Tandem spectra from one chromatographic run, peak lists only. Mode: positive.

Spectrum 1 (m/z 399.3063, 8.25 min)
mass/charge | rel_int
54.0593 | 6.7
91.9435 | 7.9
107.9671 | 7.5
110.1050 | 7.9
126.0012 | 7.8
133.9758 | 7.6
149.9498 | 7.4
152.0138 | 8.7
179.0531 | 8.6
183.0035 | 7.3
212.9146 | 8.9
218.1061 | 8.2
229.0616 | 8.3
274.9352 | 6.7
281.1302 | 7.8
295.2692 | 6.6
311.2965 | 7.1
318.9753 | 7.4
341.9735 | 10.2
379.3109 | 9.2
389.7707 | 7.1
399.3059 | 100.0

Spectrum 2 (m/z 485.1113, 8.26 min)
mass/charge | rel_int
138.9075 | 45.5
147.0815 | 48.0
156.9875 | 46.3
162.0565 | 61.8
184.1050 | 50.4
200.9710 | 46.3
225.0502 | 42.3
233.0411 | 44.7
241.1060 | 52.1
245.0109 | 41.5
265.1809 | 44.7
283.1792 | 43.9
303.1053 | 56.9
354.3282 | 45.5
379.2617 | 44.7
400.8092 | 44.7
427.2227 | 48.8
428.2259 | 56.9
441.1943 | 44.7
443.6906 | 41.5
458.5139 | 41.5
485.1102 | 100.0

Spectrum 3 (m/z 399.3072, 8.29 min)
mass/charge | rel_int
91.0310 | 11.2
115.9622 | 13.6
116.9729 | 7.6
117.9581 | 18.1
133.9747 | 8.6
135.9713 | 9.5
140.9557 | 7.3
164.1511 | 8.3
184.8855 | 7.9
184.9801 | 7.9
201.2361 | 9.9
207.9721 | 7.6
216.9393 | 8.8
223.1316 | 10.0
232.0106 | 8.9
244.0723 | 7.6
287.9507 | 8.6
289.9579 | 9.2
311.2932 | 9.2
322.1716 | 7.7
343.2247 | 8.0
399.3078 | 100.0

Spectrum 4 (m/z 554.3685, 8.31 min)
mass/charge | rel_int
80.9467 | 12.0
111.0499 | 9.5
117.0945 | 12.0
141.0336 | 11.2
165.9464 | 10.0
172.9666 | 10.7
177.1431 | 11.9
181.9536 | 9.2
228.0040 | 9.2
273.1657 | 9.5
289.0311 | 9.4
327.2079 | 16.9
331.2164 | 9.5
333.9485 | 10.2
378.3256 | 10.5
387.2475 | 10.4
389.2504 | 10.5
405.4153 | 10.9
417.5120 | 12.4
447.2926 | 10.2
503.3212 | 9.7
554.3710 | 100.0

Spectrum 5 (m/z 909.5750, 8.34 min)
mass/charge | rel_int
103.0769 | 6.1
118.0964 | 5.6
203.1283 | 6.4
204.1370 | 5.3
285.0000 | 4.7
288.9197 | 5.4
306.9070 | 6.4
339.0208 | 4.6
343.0443 | 4.9
441.4535 | 4.6
474.7110 | 4.6
476.0416 | 4.9
586.6303 | 4.7
643.6749 | 5.1
677.6455 | 4.9
735.2303 | 4.7
811.9157 | 5.4
824.5392 | 5.7
869.7992 | 7.4
880.8090 | 4.7
907.6299 | 7.9
909.5737 | 100.0

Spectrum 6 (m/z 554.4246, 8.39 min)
mass/charge | rel_int
60.0667 | 35.8
87.0452 | 34.7
117.0896 | 36.3
127.0880 | 35.3
133.0861 | 100.0
177.1140 | 33.7
198.8680 | 32.6
213.1642 | 42.1
239.1581 | 37.9
242.8842 | 32.6
243.2096 | 40.6
275.2649 | 34.7
327.2007 | 75.3
355.1918 | 33.2
361.9160 | 31.6
377.3208 | 34.2
395.3636 | 33.7
401.2432 | 35.8
419.1878 | 34.2
439.2007 | 39.5
503.3032 | 32.1
509.3957 | 32.6

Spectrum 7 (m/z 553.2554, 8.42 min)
mass/charge | rel_int
60.9418 | 4.0
89.0635 | 4.2
107.0869 | 4.0
133.0685 | 4.0
133.0852 | 11.7
160.0334 | 4.1
177.1113 | 4.1
183.2079 | 5.8
184.8989 | 5.1
248.8940 | 4.1
286.0445 | 4.3
287.0270 | 4.6
327.1983 | 6.3
364.1810 | 4.1
419.1798 | 5.8
420.1862 | 7.7
424.3064 | 4.2
438.0350 | 4.0
503.3567 | 4.3
509.2386 | 4.1
551.6313 | 6.1
553.2560 | 100.0

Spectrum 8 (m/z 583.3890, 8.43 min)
mass/charge | rel_int
117.0893 | 6.0
133.0900 | 7.3
140.9982 | 6.3
157.1196 | 5.6
175.1301 | 5.7
241.9866 | 6.3
258.0847 | 5.5
265.2522 | 5.7
299.2518 | 10.1
340.1673 | 6.9
341.3085 | 13.4
354.9647 | 5.8
371.2309 | 6.3
429.2797 | 8.6
435.9655 | 5.8
447.2885 | 5.9
505.3344 | 8.4
505.4149 | 5.7
523.2446 | 6.1
558.0104 | 10.9
581.5997 | 5.9
583.3905 | 100.0

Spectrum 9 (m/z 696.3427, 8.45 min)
mass/charge | rel_int
147.1188 | 5.6
187.0133 | 4.9
239.0487 | 7.6
337.0221 | 15.6
338.0237 | 5.5
393.0838 | 15.4
394.0891 | 4.2
435.1732 | 4.2
469.1191 | 4.4
525.1779 | 22.0
525.2441 | 4.2
526.1855 | 8.4
581.2429 | 80.0
581.3185 | 7.2
582.2491 | 25.6
583.2474 | 11.9
637.3027 | 51.6
638.3083 | 26.1
639.3088 | 5.7
659.2856 | 100.0
660.2888 | 6.3
677.2919 | 6.8

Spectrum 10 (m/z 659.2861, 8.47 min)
mass/charge | rel_int
215.9711 | 1.7
218.9878 | 1.6
236.1407 | 1.6
273.1385 | 1.5
337.0265 | 2.1
337.1238 | 1.4
343.1363 | 1.5
394.0802 | 1.5
440.8647 | 1.5
481.3128 | 1.5
525.9539 | 1.4
527.1901 | 2.2
581.2426 | 2.4
582.2421 | 2.2
583.2493 | 5.6
583.3299 | 1.6
584.2534 | 1.9
591.0053 | 1.5
638.3027 | 1.9
639.3091 | 2.9
656.6071 | 1.4
659.2863 | 100.0

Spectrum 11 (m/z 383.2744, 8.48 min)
mass/charge | rel_int
91.0594 | 9.6
97.1013 | 8.3
132.9906 | 6.2
135.1149 | 6.2
169.0646 | 6.2
187.0242 | 6.9
194.9884 | 6.3
214.2511 | 7.3
219.1085 | 7.2
221.0933 | 6.4
239.0886 | 6.2
254.1368 | 6.8
265.0937 | 6.7
273.1353 | 7.7
282.2747 | 7.2
291.2185 | 5.8
300.2225 | 6.8
339.3722 | 6.3
366.3315 | 7.7
381.2350 | 6.3
381.2621 | 5.9
383.2731 | 100.0

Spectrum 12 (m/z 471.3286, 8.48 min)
mass/charge | rel_int
85.8973 | 4.6
110.0717 | 5.2
133.0892 | 6.8
162.0313 | 5.4
174.1319 | 5.2
176.0732 | 4.2
178.8857 | 4.6
197.0765 | 4.2
198.9724 | 5.7
200.8612 | 4.7
219.0643 | 8.0
280.8371 | 4.3
286.8588 | 4.4
287.1673 | 4.4
309.8673 | 4.5
347.3581 | 6.3
383.1159 | 5.7
415.2729 | 4.6
422.4373 | 6.1
425.3107 | 7.1
453.4881 | 4.2
471.3278 | 100.0

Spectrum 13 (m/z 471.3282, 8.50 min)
mass/charge | rel_int
101.0386 | 5.4
136.0594 | 5.5
157.0450 | 5.4
165.0591 | 5.0
168.0608 | 6.4
184.8894 | 7.6
185.1420 | 6.0
207.1016 | 5.3
216.1350 | 5.3
219.0556 | 6.5
223.8863 | 5.7
239.2578 | 5.2
240.8502 | 5.4
242.9774 | 6.1
244.1656 | 5.8
260.1008 | 6.3
276.8737 | 5.0
349.2839 | 5.5
350.0645 | 6.7
433.3466 | 5.1
444.4326 | 5.4
471.3299 | 100.0

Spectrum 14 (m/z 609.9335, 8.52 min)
mass/charge | rel_int
112.1146 | 35.2
117.0925 | 32.9
118.0964 | 34.7
175.1313 | 68.5
176.0666 | 31.1
177.1195 | 31.5
233.1729 | 100.0
283.2845 | 28.8
298.1184 | 27.9
299.3141 | 32.4
305.8773 | 34.7
309.3289 | 36.5
310.3121 | 51.1
311.3152 | 30.6
327.3366 | 55.3
371.2314 | 41.6
435.3602 | 27.9
447.2904 | 46.1
488.4218 | 28.3
547.3021 | 41.6
563.3745 | 31.1
593.1777 | 29.2

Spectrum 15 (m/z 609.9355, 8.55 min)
mass/charge | rel_int
117.0917 | 88.0
137.1072 | 56.0
164.9366 | 76.0
175.1355 | 54.4
181.0432 | 56.8
189.0716 | 48.0
191.0860 | 62.4
193.0641 | 49.6
282.2780 | 75.2
291.2391 | 52.0
299.2488 | 62.4
299.3141 | 52.8
310.3134 | 53.6
313.2019 | 74.4
315.3046 | 48.8
371.2296 | 49.6
411.2563 | 49.6
429.2803 | 100.0
447.2932 | 98.4
505.3249 | 75.2
563.4265 | 66.4
603.3935 | 64.0

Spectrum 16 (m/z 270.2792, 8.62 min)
mass/charge | rel_int
86.0062 | 7.9
96.8998 | 6.1
124.0888 | 7.2
145.0733 | 6.0
148.1082 | 6.1
149.0314 | 6.4
162.0366 | 6.5
175.9364 | 5.8
180.1377 | 6.4
186.1909 | 6.6
189.1127 | 7.7
193.0836 | 6.8
199.0933 | 6.2
210.1309 | 6.2
212.1152 | 6.5
213.0514 | 6.5
224.0325 | 6.8
226.2500 | 6.1
230.1380 | 11.0
236.2419 | 6.8
268.2592 | 6.0
270.2805 | 100.0

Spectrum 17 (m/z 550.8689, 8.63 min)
mass/charge | rel_int
87.0464 | 79.2
88.0442 | 37.6
133.0894 | 40.5
140.0693 | 36.4
140.0888 | 39.3
169.0080 | 38.2
177.1090 | 54.9
184.8911 | 100.0
203.1257 | 57.2
285.0052 | 52.0
288.1670 | 36.4
291.9793 | 39.9
313.2819 | 39.3
355.0590 | 52.0
400.0065 | 37.0
418.2563 | 36.4
420.0552 | 36.4
471.3004 | 37.0
501.3082 | 41.0
530.3397 | 91.9
530.8426 | 53.2
530.9495 | 41.0

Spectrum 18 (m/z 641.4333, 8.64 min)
mass/charge | rel_int
117.0912 | 12.8
118.0964 | 3.2
133.0848 | 3.1
136.0966 | 4.4
140.9607 | 3.0
157.1089 | 3.3
166.0978 | 3.5
175.1327 | 5.0
184.8898 | 5.2
186.9973 | 3.4
283.2630 | 5.3
313.2002 | 3.5
331.2076 | 5.8
371.2482 | 3.1
389.2533 | 4.5
430.2902 | 3.9
545.3762 | 4.4
562.3609 | 3.8
603.4124 | 3.6
621.3041 | 3.7
639.6674 | 3.3
641.4338 | 100.0

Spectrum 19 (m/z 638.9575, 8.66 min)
mass/charge | rel_int
99.0796 | 31.7
117.0933 | 60.6
118.0936 | 27.3
133.0826 | 45.0
175.1323 | 50.6
184.8904 | 31.7
193.0174 | 27.7
233.1722 | 47.4
241.0696 | 30.5
244.8529 | 27.3
278.2287 | 30.1
284.2649 | 36.5
291.2166 | 45.0
311.3020 | 58.3
313.1954 | 28.5
353.1872 | 100.0
389.2461 | 59.0
393.0951 | 31.3
429.2801 | 28.1
446.2581 | 28.1
563.3683 | 61.9
581.2389 | 27.7

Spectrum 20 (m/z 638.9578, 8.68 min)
mass/charge | rel_int
63.9515 | 31.1
97.0663 | 22.7
99.1138 | 31.1
115.0771 | 37.5
117.0908 | 100.0
175.1319 | 50.5
184.8885 | 22.4
186.1232 | 23.5
193.1362 | 28.9
232.0111 | 24.5
233.1814 | 23.5
255.1525 | 22.4
256.8446 | 22.7
264.2696 | 24.9
283.2638 | 68.6
310.3160 | 27.4
337.0223 | 22.7
414.0513 | 23.1
429.2890 | 29.6
447.2917 | 40.8
505.3416 | 27.8
621.4462 | 22.4

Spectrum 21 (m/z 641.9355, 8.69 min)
mass/charge | rel_int
55.9004 | 13.5
116.0918 | 15.0
135.9646 | 12.8
140.9584 | 23.1
168.0378 | 12.8
175.0753 | 13.9
175.9420 | 13.0
233.1692 | 38.3
242.1480 | 17.3
260.0307 | 13.0
283.2603 | 22.6
310.3138 | 20.9
311.2996 | 13.9
313.1977 | 29.7
346.7885 | 13.7
381.3523 | 15.8
389.2656 | 13.7
501.3218 | 13.0
606.8026 | 17.5
607.0768 | 15.8
640.4232 | 53.4
641.9330 | 100.0

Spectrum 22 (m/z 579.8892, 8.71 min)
mass/charge | rel_int
82.9497 | 23.3
87.0456 | 100.0
89.0506 | 24.2
90.0533 | 21.1
120.9851 | 19.2
155.0686 | 19.2
162.9972 | 24.5
175.1385 | 18.9
203.1285 | 23.9
233.1705 | 31.4
261.1668 | 28.9
268.8328 | 19.2
283.2749 | 32.4
381.2960 | 53.1
417.2483 | 32.1
515.3218 | 20.8
519.2640 | 27.1
536.3642 | 21.7
537.5435 | 22.0
559.3628 | 55.3
559.8631 | 59.1
574.3563 | 34.9

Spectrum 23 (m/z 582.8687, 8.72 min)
mass/charge | rel_int
87.0450 | 30.5
101.0628 | 8.6
109.1210 | 7.2
120.0009 | 7.5
145.0844 | 8.6
172.0349 | 7.7
203.1311 | 6.9
220.9608 | 6.9
314.6665 | 7.5
341.2360 | 6.8
342.1929 | 7.1
359.2039 | 7.4
415.2343 | 7.4
431.3015 | 7.0
458.9539 | 7.0
475.2970 | 7.3
485.1682 | 7.6
531.3394 | 7.9
558.0309 | 10.8
559.3705 | 22.7
559.8734 | 10.0
582.8673 | 100.0

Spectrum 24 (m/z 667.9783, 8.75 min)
mass/charge | rel_int
51.9439 | 20.2
82.9462 | 34.9
117.0916 | 100.0
133.0896 | 21.1
147.0025 | 20.5
175.1317 | 60.7
176.1376 | 21.4
200.1272 | 20.8
224.1520 | 22.0
233.1754 | 44.9
234.1761 | 30.2
311.2931 | 28.7
313.1961 | 27.3
331.2090 | 31.7
371.2340 | 29.9
389.2498 | 50.7
441.2168 | 23.8
479.2320 | 21.7
487.3214 | 25.5
505.3433 | 29.9
545.3593 | 22.3
622.0352 | 95.0

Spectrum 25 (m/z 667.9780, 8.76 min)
mass/charge | rel_int
97.0665 | 20.8
117.0913 | 68.4
118.0916 | 20.8
175.1354 | 82.7
186.1220 | 27.8
197.1158 | 18.3
233.1743 | 37.1
273.1714 | 21.6
291.2145 | 20.3
292.2180 | 21.6
331.2117 | 27.1
334.3352 | 18.5
363.7959 | 21.1
371.2406 | 23.8
389.2478 | 38.8
487.3266 | 25.6
503.3145 | 18.3
505.3186 | 18.0
603.4077 | 22.1
621.4370 | 20.1
622.0305 | 100.0
623.0438 | 18.0

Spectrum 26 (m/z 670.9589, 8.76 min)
mass/charge | rel_int
82.9481 | 3.7
99.0804 | 2.4
117.0914 | 12.0
118.0947 | 2.5
175.1342 | 3.8
176.1360 | 4.3
186.1259 | 2.7
206.1337 | 2.7
233.1766 | 4.2
254.8293 | 2.7
284.8334 | 2.8
313.1981 | 3.4
314.8294 | 2.4
331.2147 | 2.3
371.2424 | 3.1
389.2575 | 3.9
546.4301 | 2.7
563.3868 | 2.5
623.0364 | 4.1
668.6998 | 2.7
669.4401 | 4.9
670.9583 | 100.0

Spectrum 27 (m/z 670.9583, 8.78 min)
mass/charge | rel_int
117.0913 | 12.7
175.1318 | 11.4
184.8911 | 5.7
199.1276 | 5.0
215.1380 | 5.2
217.1892 | 4.8
233.1725 | 9.0
273.1825 | 5.3
291.2147 | 5.1
313.1960 | 8.6
339.1431 | 5.1
342.7807 | 4.5
389.2448 | 4.5
619.3998 | 4.5
621.4268 | 6.6
622.0405 | 6.9
629.3691 | 4.5
632.4249 | 4.7
646.4243 | 4.9
646.9329 | 5.4
669.4486 | 27.5
670.9589 | 100.0

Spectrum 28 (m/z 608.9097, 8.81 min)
mass/charge | rel_int
80.9541 | 12.0
87.0468 | 100.0
88.0473 | 14.8
116.0791 | 14.5
146.0929 | 12.7
200.0676 | 14.1
233.1179 | 12.7
255.1502 | 12.2
261.1650 | 21.5
267.1213 | 12.7
284.8202 | 18.5
319.2073 | 22.0
417.2397 | 16.7
475.2870 | 23.4
488.3396 | 12.0
515.3254 | 16.1
533.3237 | 18.3
559.3704 | 11.7
561.3757 | 18.7
588.3836 | 58.0
588.8859 | 30.9
607.3738 | 15.2

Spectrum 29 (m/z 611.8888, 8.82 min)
mass/charge | rel_int
87.0452 | 31.4
117.0922 | 13.1
139.0731 | 7.6
146.1073 | 7.0
184.8880 | 9.5
197.1156 | 7.3
231.1251 | 7.8
261.1777 | 11.2
297.1967 | 6.9
301.1710 | 7.2
310.3107 | 8.5
341.1924 | 11.4
457.2727 | 8.8
535.3569 | 9.5
559.3503 | 6.9
564.7404 | 7.4
588.3870 | 28.2
588.8918 | 14.3
588.9418 | 7.1
589.3900 | 19.9
609.3391 | 27.2
611.8905 | 100.0

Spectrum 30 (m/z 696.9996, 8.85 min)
mass/charge | rel_int
117.0905 | 100.0
118.0924 | 32.2
155.0761 | 19.8
175.1330 | 69.5
188.1057 | 20.6
230.0836 | 22.3
233.1742 | 39.0
233.2332 | 19.8
241.1007 | 20.1
291.2163 | 26.0
363.0375 | 20.9
389.2553 | 19.5
429.2877 | 21.5
430.2811 | 25.1
447.2975 | 30.5
487.3333 | 37.3
563.3674 | 23.7
611.4346 | 20.1
621.4188 | 27.1
661.4653 | 22.0
679.4720 | 21.8
694.2768 | 20.9

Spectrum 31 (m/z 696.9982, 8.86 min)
mass/charge | rel_int
115.0765 | 25.4
117.0927 | 100.0
157.1028 | 30.1
157.1216 | 22.5
166.1289 | 17.6
175.1325 | 91.2
186.1260 | 36.1
211.1035 | 15.2
233.1734 | 33.6
234.1749 | 15.6
262.1882 | 15.8
313.1991 | 20.9
389.2540 | 21.1
407.2970 | 17.0
429.2800 | 19.1
505.3318 | 28.3
506.3334 | 22.5
545.3705 | 21.7
563.3861 | 15.8
674.3864 | 17.0
675.0525 | 16.6
694.4565 | 16.2

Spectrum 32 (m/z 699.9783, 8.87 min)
mass/charge | rel_int
80.0552 | 2.3
97.0684 | 4.0
115.0762 | 3.6
117.0912 | 6.6
118.0958 | 3.9
157.1302 | 2.2
184.8902 | 3.1
233.1759 | 4.7
255.1597 | 4.3
291.2311 | 2.3
363.0262 | 2.2
371.2468 | 4.0
534.3547 | 2.2
545.3689 | 2.3
546.3697 | 2.5
603.4130 | 2.4
621.4214 | 2.2
660.6273 | 2.3
679.4512 | 2.6
697.4180 | 3.1
698.4739 | 7.5
699.9801 | 100.0

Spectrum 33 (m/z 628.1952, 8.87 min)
mass/charge | rel_int
223.0642 | 20.8
225.0480 | 24.7
226.0404 | 12.9
227.0228 | 14.1
281.0500 | 19.4
285.0088 | 50.8
287.0080 | 11.8
299.0650 | 56.2
300.0611 | 17.7
301.0691 | 15.1
341.0103 | 13.2
355.0715 | 100.0
356.0721 | 24.2
359.0295 | 29.7
360.0211 | 11.7
371.0970 | 12.3
372.1043 | 14.6
373.0958 | 14.2
430.0942 | 13.0
620.4831 | 11.7
625.1068 | 14.4
626.4118 | 12.2

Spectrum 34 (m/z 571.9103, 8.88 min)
mass/charge | rel_int
90.9763 | 86.3
101.0968 | 74.0
132.9888 | 91.8
139.0979 | 84.9
156.9533 | 78.1
157.0180 | 71.2
157.1252 | 79.4
176.0630 | 83.5
184.8915 | 82.2
211.0804 | 94.5
242.8488 | 71.2
266.0146 | 80.8
273.1888 | 100.0
371.2382 | 71.2
427.2860 | 86.3
445.2682 | 79.4
482.0911 | 93.2
527.3497 | 94.5
527.9773 | 78.1
553.4455 | 89.1
563.3807 | 95.9
569.4697 | 74.0

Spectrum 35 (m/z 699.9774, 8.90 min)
mass/charge | rel_int
87.0447 | 5.8
99.0822 | 5.2
117.0912 | 17.1
118.0945 | 6.2
138.9056 | 4.8
140.0772 | 5.0
159.1424 | 5.9
175.1367 | 8.2
186.1253 | 7.6
188.1110 | 5.0
233.1717 | 9.2
331.2144 | 5.0
346.7962 | 5.4
447.2910 | 10.2
529.7690 | 5.9
563.3748 | 8.0
575.0331 | 4.8
621.4109 | 7.0
675.4507 | 5.4
675.9510 | 4.9
698.4648 | 23.4
699.9778 | 100.0

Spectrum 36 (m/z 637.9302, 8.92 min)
mass/charge | rel_int
87.0442 | 100.0
99.0808 | 63.2
115.0770 | 28.4
117.0913 | 70.8
157.1214 | 49.2
175.1349 | 37.2
200.1214 | 53.2
203.1283 | 60.4
283.2615 | 35.2
311.2981 | 39.2
317.0937 | 30.4
342.1951 | 32.0
359.2002 | 29.2
360.2133 | 29.6
417.2444 | 29.6
417.2978 | 28.4
475.2839 | 35.6
533.3163 | 31.2
588.4241 | 30.0
617.4116 | 45.6
617.9067 | 80.0
617.9843 | 30.8

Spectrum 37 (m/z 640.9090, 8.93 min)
mass/charge | rel_int
87.0444 | 28.7
88.0485 | 9.9
145.0902 | 9.4
157.1239 | 8.6
176.0657 | 8.4
199.1440 | 8.8
203.1247 | 12.3
233.2087 | 9.4
313.2013 | 11.6
365.2298 | 8.6
400.2533 | 10.6
453.3963 | 11.9
475.2809 | 15.0
517.2064 | 10.2
533.3367 | 10.0
588.9016 | 9.2
594.4022 | 8.7
611.4391 | 9.8
617.4016 | 13.9
617.9089 | 21.7
618.4188 | 13.5
640.9103 | 100.0

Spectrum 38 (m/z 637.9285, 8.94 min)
mass/charge | rel_int
87.0471 | 100.0
101.0627 | 37.6
115.0782 | 34.8
117.0924 | 65.7
145.0830 | 35.4
175.1306 | 35.4
184.8892 | 35.4
186.1215 | 40.5
200.1242 | 39.3
203.1289 | 60.7
283.2628 | 45.5
310.3160 | 58.4
331.2014 | 38.8
341.1921 | 38.8
359.2059 | 57.3
371.2454 | 55.6
380.2506 | 34.8
414.2819 | 37.1
533.3252 | 35.4
617.4172 | 60.7
617.9017 | 89.3
618.8839 | 36.0

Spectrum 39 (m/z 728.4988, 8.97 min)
mass/charge | rel_int
80.9504 | 2.0
115.0757 | 2.1
117.0928 | 7.9
118.0957 | 3.0
138.9055 | 3.4
157.1056 | 3.3
175.1326 | 4.8
186.1236 | 3.1
215.1428 | 3.9
233.1747 | 4.0
255.1582 | 3.8
291.2197 | 4.6
389.2473 | 3.3
391.1071 | 2.1
391.2605 | 2.9
447.2913 | 2.5
505.3452 | 2.5
545.3676 | 4.9
661.4357 | 2.4
677.1293 | 2.3
721.1556 | 2.4
728.4951 | 100.0

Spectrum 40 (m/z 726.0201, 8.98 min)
mass/charge | rel_int
52.0700 | 19.3
117.0933 | 95.0
133.0872 | 28.1
157.1255 | 27.9
173.1212 | 22.1
175.1326 | 100.0
215.1489 | 30.9
219.1207 | 19.1
233.1752 | 60.1
255.1519 | 19.1
291.2179 | 53.8
292.2266 | 18.3
313.1939 | 58.5
371.2346 | 31.4
389.2516 | 31.9
429.2786 | 19.8
430.2945 | 23.1
447.2841 | 40.5
563.3799 | 20.8
603.4109 | 18.3
621.4075 | 25.4
680.4477 | 20.3

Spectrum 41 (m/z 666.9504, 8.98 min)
mass/charge | rel_int
87.0456 | 100.0
115.0744 | 18.6
117.0922 | 25.0
145.0873 | 24.0
200.1201 | 26.3
203.1278 | 42.6
204.1303 | 23.8
261.1714 | 44.7
341.1930 | 28.3
359.2021 | 18.4
399.2317 | 23.4
417.2490 | 17.4
418.2540 | 16.8
533.3292 | 18.1
573.3508 | 29.3
617.4103 | 21.3
622.0269 | 39.7
631.3968 | 22.4
646.4192 | 83.9
646.9235 | 74.2
647.4324 | 26.3
649.4045 | 18.6

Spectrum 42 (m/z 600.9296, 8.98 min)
mass/charge | rel_int
81.0721 | 45.3
99.0801 | 46.7
101.0707 | 46.0
119.0924 | 39.3
136.0944 | 41.3
143.8357 | 50.7
157.1212 | 100.0
158.1250 | 81.3
214.1642 | 49.3
265.0551 | 39.3
329.9724 | 41.3
356.3226 | 47.3
369.2372 | 45.3
389.2184 | 42.0
411.2729 | 39.3
429.2724 | 53.3
430.2930 | 76.0
558.0154 | 59.3
582.3845 | 53.3
598.3983 | 42.7
598.4576 | 65.3
599.4030 | 86.0

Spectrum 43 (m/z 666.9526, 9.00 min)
mass/charge | rel_int
87.0466 | 100.0
117.0916 | 14.8
145.0845 | 28.1
159.1373 | 16.1
203.1291 | 48.2
204.1301 | 18.1
255.1570 | 19.9
261.1736 | 23.9
341.1918 | 40.1
357.1902 | 15.5
399.2303 | 19.7
400.2304 | 18.3
417.2468 | 27.3
457.2842 | 16.3
476.2900 | 18.9
534.3408 | 15.1
617.3997 | 20.6
622.0297 | 17.8
646.4275 | 61.9
646.9317 | 54.8
647.4210 | 16.3
649.4074 | 21.4

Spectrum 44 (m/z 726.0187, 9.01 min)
mass/charge | rel_int
67.9972 | 13.3
115.0766 | 27.3
117.0919 | 100.0
137.1065 | 12.7
157.1186 | 17.7
175.1331 | 40.8
186.1261 | 33.8
233.1751 | 43.4
255.1547 | 19.9
291.2146 | 31.2
311.2869 | 14.8
313.2010 | 25.6
314.1993 | 14.5
387.2289 | 18.8
389.2495 | 16.1
390.2504 | 15.4
429.2852 | 12.9
487.3261 | 16.1
503.3156 | 13.8
505.3326 | 13.2
546.3594 | 13.3
679.4485 | 16.6

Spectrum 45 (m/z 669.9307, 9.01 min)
mass/charge | rel_int
87.0464 | 15.6
203.1257 | 7.6
255.1653 | 5.5
261.1729 | 5.0
283.2660 | 4.0
319.2319 | 3.6
360.2108 | 3.6
399.2236 | 3.6
417.2461 | 6.3
475.2961 | 5.2
533.3315 | 3.5
588.1397 | 3.9
591.3750 | 4.2
622.0261 | 14.5
623.0313 | 5.0
627.4194 | 3.7
646.4303 | 22.5
646.9329 | 10.1
647.4269 | 7.5
649.4251 | 3.7
650.4299 | 4.0
669.9301 | 100.0

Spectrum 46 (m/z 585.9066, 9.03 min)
mass/charge | rel_int
99.0822 | 30.4
117.0914 | 27.6
138.9080 | 27.6
157.1238 | 100.0
162.0470 | 29.4
175.1322 | 30.8
183.1306 | 29.4
232.9813 | 32.7
236.0895 | 30.4
252.9569 | 28.5
255.1567 | 37.8
289.0388 | 35.5
346.2005 | 29.0
353.2377 | 41.6
355.2356 | 29.4
363.6740 | 28.5
394.0222 | 32.7
544.3588 | 34.6
558.0138 | 43.0
565.3804 | 91.6
582.8680 | 30.8
583.3697 | 45.3

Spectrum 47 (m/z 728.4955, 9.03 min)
mass/charge | rel_int
87.0451 | 6.8
97.1056 | 6.1
115.0761 | 6.7
117.0946 | 19.2
126.0932 | 6.3
157.1095 | 8.4
203.1308 | 7.1
233.1721 | 10.8
234.1766 | 6.2
244.1670 | 7.0
269.1492 | 6.2
291.2261 | 8.5
313.1984 | 10.2
372.2348 | 8.8
387.2252 | 9.3
389.2475 | 12.4
621.4132 | 11.5
679.4517 | 9.5
704.4597 | 7.9
704.9662 | 7.8
726.1725 | 6.8
728.4983 | 100.0

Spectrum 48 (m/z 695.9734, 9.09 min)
mass/charge | rel_int
87.0462 | 100.0
88.0474 | 20.8
117.0935 | 34.4
131.0428 | 17.4
145.0842 | 31.0
175.1313 | 33.4
200.1237 | 22.7
203.1279 | 75.5
215.1635 | 22.0
233.1758 | 18.2
261.1695 | 44.6
319.2085 | 21.5
341.1931 | 23.4
355.0662 | 18.1
359.2026 | 27.7
417.2440 | 28.6
533.3345 | 22.4
675.4527 | 68.8
675.9504 | 28.4
676.4366 | 22.4
676.4568 | 18.8
689.4389 | 17.9

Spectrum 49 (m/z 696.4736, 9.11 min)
mass/charge | rel_int
87.0463 | 100.0
99.0861 | 16.4
117.0935 | 30.9
145.0853 | 14.2
201.1294 | 16.4
203.1294 | 39.1
233.1735 | 30.3
261.1711 | 22.6
319.2096 | 22.6
359.2125 | 30.2
417.2435 | 28.8
418.2515 | 15.2
533.3345 | 20.7
574.3943 | 18.7
591.3721 | 17.5
646.4260 | 31.4
646.9367 | 18.7
650.4077 | 14.5
669.4183 | 18.0
675.4441 | 52.0
675.9453 | 75.4
676.4489 | 18.2

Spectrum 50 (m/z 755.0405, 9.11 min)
mass/charge | rel_int
99.0833 | 19.3
101.1007 | 14.2
117.0901 | 100.0
157.1009 | 16.9
157.1250 | 19.3
175.1335 | 45.2
177.1383 | 15.5
186.1242 | 38.8
215.1479 | 23.2
233.1763 | 56.9
234.1804 | 13.8
244.1691 | 21.6
291.2235 | 20.5
313.1942 | 18.5
331.2067 | 25.0
371.2297 | 17.8
389.2493 | 22.8
487.3298 | 24.6
563.3871 | 15.9
603.4080 | 13.9
662.4417 | 15.8
679.4838 | 14.4

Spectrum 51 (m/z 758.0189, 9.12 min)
mass/charge | rel_int
115.0788 | 4.7
117.0917 | 9.1
175.1346 | 9.2
176.1369 | 3.6
186.1226 | 8.5
195.0027 | 3.0
215.1430 | 7.1
233.1746 | 6.0
234.1816 | 2.9
255.1551 | 6.0
300.0607 | 2.7
389.2636 | 3.1
447.2888 | 3.4
450.9528 | 2.9
476.5112 | 2.5
505.3301 | 4.7
661.4500 | 2.6
678.4649 | 2.8
698.4590 | 3.3
756.4149 | 3.1
756.5074 | 16.8
758.0206 | 100.0

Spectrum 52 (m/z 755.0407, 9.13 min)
mass/charge | rel_int
99.0794 | 15.6
115.0756 | 37.1
117.0914 | 100.0
137.1050 | 23.3
146.1119 | 15.8
157.1062 | 19.6
157.1207 | 19.2
175.1336 | 51.9
186.1237 | 33.0
233.1750 | 19.2
233.2116 | 13.4
291.2213 | 15.0
292.2171 | 13.6
313.1957 | 16.9
349.2545 | 18.9
389.2486 | 12.8
429.2805 | 14.7
447.3031 | 13.6
487.3134 | 13.1
487.3401 | 14.0
505.3312 | 15.9
545.3588 | 12.6

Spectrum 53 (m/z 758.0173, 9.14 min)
mass/charge | rel_int
100.0202 | 3.7
117.0913 | 11.8
132.9954 | 4.0
135.0920 | 3.7
175.1330 | 8.5
185.1156 | 3.6
186.1257 | 6.2
207.0274 | 3.4
233.1720 | 14.9
313.1982 | 6.4
331.2050 | 4.2
429.2831 | 3.8
447.2865 | 3.6
448.3003 | 3.4
466.8014 | 4.1
496.8539 | 3.7
505.3331 | 4.9
563.3727 | 3.5
719.4891 | 3.4
737.4902 | 4.1
756.5103 | 24.0
758.0197 | 100.0

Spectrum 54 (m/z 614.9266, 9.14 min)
mass/charge | rel_int
81.0685 | 21.8
81.9965 | 24.6
87.0435 | 22.5
99.0801 | 20.1
144.0050 | 23.2
157.1228 | 100.0
157.8833 | 21.5
158.1232 | 33.4
208.9080 | 21.5
271.1516 | 23.2
321.9652 | 22.2
473.0672 | 24.6
510.3213 | 21.2
565.9068 | 24.6
573.8842 | 20.5
594.9050 | 35.2
595.3928 | 21.2
596.3730 | 27.6
611.8834 | 55.6
612.3773 | 25.6
612.9190 | 41.0
613.4144 | 20.8

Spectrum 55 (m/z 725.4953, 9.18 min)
mass/charge | rel_int
87.0467 | 100.0
117.0916 | 46.6
145.0880 | 29.6
175.1322 | 18.7
200.1234 | 34.0
203.1286 | 65.2
229.1375 | 15.7
233.1718 | 24.8
261.1682 | 10.7
262.1679 | 12.1
341.1943 | 10.8
399.2417 | 14.7
417.2416 | 20.3
418.2498 | 10.6
475.2847 | 11.7
533.3448 | 11.7
534.3289 | 11.6
675.9606 | 14.3
704.4685 | 37.2
704.9658 | 22.9
705.4730 | 17.5
707.4554 | 13.3

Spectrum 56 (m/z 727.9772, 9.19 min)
mass/charge | rel_int
87.0462 | 32.5
99.0807 | 5.4
145.0862 | 7.9
200.1225 | 4.1
203.1307 | 8.9
233.1727 | 3.2
262.1757 | 4.4
359.2037 | 5.0
399.2351 | 4.0
411.2744 | 3.6
417.2506 | 4.4
533.3371 | 4.4
574.3589 | 4.3
591.3723 | 5.6
675.4561 | 5.1
698.4709 | 3.3
704.4773 | 8.2
704.9725 | 9.0
705.4809 | 5.5
707.4668 | 4.4
725.4952 | 5.0
727.9780 | 100.0

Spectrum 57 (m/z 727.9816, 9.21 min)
mass/charge | rel_int
87.0469 | 21.0
139.0763 | 3.4
184.8939 | 4.3
200.1236 | 9.2
203.1321 | 12.1
261.1720 | 7.9
313.2085 | 4.3
341.1965 | 7.2
359.2045 | 4.1
417.2562 | 7.7
473.3104 | 4.2
475.2909 | 6.1
533.3348 | 4.4
553.3778 | 3.2
699.0660 | 3.6
704.4710 | 14.6
704.9781 | 9.9
705.4864 | 5.9
706.1426 | 3.3
719.4854 | 3.2
725.8390 | 3.2
727.9810 | 100.0

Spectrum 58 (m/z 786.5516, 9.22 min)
mass/charge | rel_int
106.1467 | 4.5
117.0937 | 14.5
123.1236 | 4.8
155.0881 | 4.5
168.1072 | 4.9
175.1337 | 9.5
176.9905 | 4.3
186.1295 | 7.1
195.0044 | 24.1
233.1774 | 8.5
234.1753 | 4.9
255.1597 | 4.8
315.2071 | 4.6
371.2421 | 4.5
389.2609 | 6.5
445.2803 | 5.5
487.3303 | 5.2
563.4871 | 4.3
605.4066 | 5.6
616.5334 | 4.8
679.4809 | 5.4
786.5504 | 100.0

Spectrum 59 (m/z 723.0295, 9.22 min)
mass/charge | rel_int
87.0486 | 100.0
88.0511 | 33.6
99.0831 | 25.5
117.0921 | 38.4
145.0949 | 30.3
157.1211 | 19.3
175.1120 | 20.5
175.1322 | 33.6
200.1186 | 27.9
203.1311 | 40.3
204.1329 | 27.0
218.0834 | 18.1
233.1763 | 22.7
261.1771 | 22.4
284.8267 | 19.1
359.2090 | 27.2
417.2512 | 27.0
468.3171 | 22.9
533.3287 | 27.9
704.4825 | 31.0
720.5416 | 18.9
721.4872 | 19.6

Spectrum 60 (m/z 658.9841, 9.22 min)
mass/charge | rel_int
99.0886 | 73.4
108.0867 | 62.0
117.0959 | 84.1
157.1217 | 100.0
162.9107 | 54.9
166.0977 | 70.8
173.1629 | 55.8
175.1357 | 82.3
197.1196 | 52.2
202.0354 | 63.7
203.0284 | 55.8
206.1476 | 53.1
215.1517 | 54.0
216.9399 | 52.2
226.0309 | 60.2
247.0699 | 53.1
250.8810 | 58.4
429.2797 | 78.8
506.3444 | 57.5
548.6321 | 67.2
580.6367 | 54.0
639.9183 | 55.8

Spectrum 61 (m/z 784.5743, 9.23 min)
mass/charge | rel_int
99.0846 | 19.1
117.0920 | 92.8
118.0975 | 30.0
157.1056 | 20.8
175.1350 | 50.5
186.1272 | 19.3
187.1388 | 19.3
195.0065 | 100.0
196.0044 | 20.8
215.1479 | 18.8
225.2574 | 18.6
233.1761 | 84.2
255.1550 | 18.8
291.2182 | 24.3
313.1992 | 46.0
371.2437 | 31.9
389.2542 | 24.3
505.3464 | 29.0
593.5593 | 59.7
594.5630 | 47.0
621.4189 | 25.7
784.5701 | 26.0

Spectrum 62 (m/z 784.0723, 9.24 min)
mass/charge | rel_int
115.0787 | 17.2
117.0939 | 100.0
118.0942 | 18.5
140.0347 | 10.6
157.1236 | 18.7
175.1359 | 52.2
185.1160 | 10.9
195.0069 | 36.9
215.1537 | 30.0
233.1777 | 17.8
244.1708 | 10.3
248.1653 | 10.6
313.1975 | 16.9
381.8944 | 10.3
389.2523 | 13.8
545.3660 | 10.5
563.3882 | 13.0
593.5547 | 23.1
594.5590 | 12.4
603.4187 | 14.6
621.4222 | 13.8
737.5169 | 10.7

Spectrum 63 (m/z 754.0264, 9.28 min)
mass/charge | rel_int
87.0463 | 100.0
88.0490 | 33.9
99.0833 | 12.3
108.0905 | 22.9
117.0934 | 47.0
145.0887 | 16.6
175.1348 | 25.6
203.1307 | 84.4
233.1740 | 12.0
258.1681 | 21.3
261.1739 | 19.1
319.2124 | 12.6
349.2625 | 14.0
359.2070 | 16.9
417.2554 | 12.0
457.2923 | 20.2
591.3848 | 17.7
689.4511 | 12.0
733.4896 | 26.8
734.0023 | 16.4
734.5044 | 27.6
747.4988 | 11.5

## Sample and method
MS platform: maxis
Preparation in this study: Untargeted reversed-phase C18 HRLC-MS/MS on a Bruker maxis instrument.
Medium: CA-MHB
Run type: medium control
Study: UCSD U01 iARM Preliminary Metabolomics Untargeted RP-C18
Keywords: UCSD U01
Repository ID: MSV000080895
